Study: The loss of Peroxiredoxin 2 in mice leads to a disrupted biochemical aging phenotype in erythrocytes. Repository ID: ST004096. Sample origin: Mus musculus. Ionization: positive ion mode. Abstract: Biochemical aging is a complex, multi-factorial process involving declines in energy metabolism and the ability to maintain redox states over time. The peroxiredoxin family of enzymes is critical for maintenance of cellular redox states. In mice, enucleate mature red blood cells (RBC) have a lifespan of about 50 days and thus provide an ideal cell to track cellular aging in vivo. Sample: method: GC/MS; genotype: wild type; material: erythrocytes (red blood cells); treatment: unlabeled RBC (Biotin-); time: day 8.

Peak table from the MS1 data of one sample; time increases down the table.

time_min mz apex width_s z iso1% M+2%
6.46 68.1 2.7e5 1 - - -
6.46 223.6 2.6e5 2 - - -
6.46 70.1 2.1e5 1 - - -
6.46 82.1 2.0e5 1 - - -
6.46 54.1 1.7e5 1 - - -
6.46 209.2 1.6e5 1 - - -
6.46 58.2 1.6e5 2 - - -
6.46 195.2 1.6e5 1 - - -
6.46 55.1 1.4e5 1 - - -
6.46 97.1 1.4e5 1 - - -
6.46 57.1 1.2e5 1 - - -
6.46 167.1 1.1e5 1 - - -
6.46 78.2 8.9e4 2 - - -
6.46 99.1 7.7e4 1 - - -
6.46 67.0 7.6e4 1 - - -
6.46 83.1 7.0e4 2 - - -
6.46 152.1 6.1e4 1 - - -
6.46 341.1 2.2e5 1 - - -
6.46 110.3 1.2e5 1 - - -
6.46 342.1 1.0e5 1 - - -
6.47 429.2 8.4e4 1 - - -
6.47 193.2 7.0e4 3 - - -
6.49 206.3 8.9e4 1 - - -
6.49 71.2 6.4e4 1 - - -
6.49 299.3 7.3e4 2 - - -
6.49 282.2 6.2e4 2 - - -
6.50 173.1 2.0e5 1 - - -
6.50 59.1 1.3e5 1 - - -
6.50 276.2 6.5e4 1 - - -
6.50 86.1 2.7e5 1 1 12 -
6.50 133.1 2.3e5 1 1 8 -
6.50 72.3 1.5e5 2 - - -
6.50 100.1 1.4e5 2 - - -
6.50 51.0 6.6e4 1 - - -
6.51 145.8 8.8e4 3 - - -
6.53 206.2 9.4e4 2 - - -
6.54 281.2 1.4e5 1 - - -
6.54 70.1 1.3e5 1 - - -
6.54 96.2 1.1e5 2 - - -
6.54 111.2 9.8e4 1 - - -
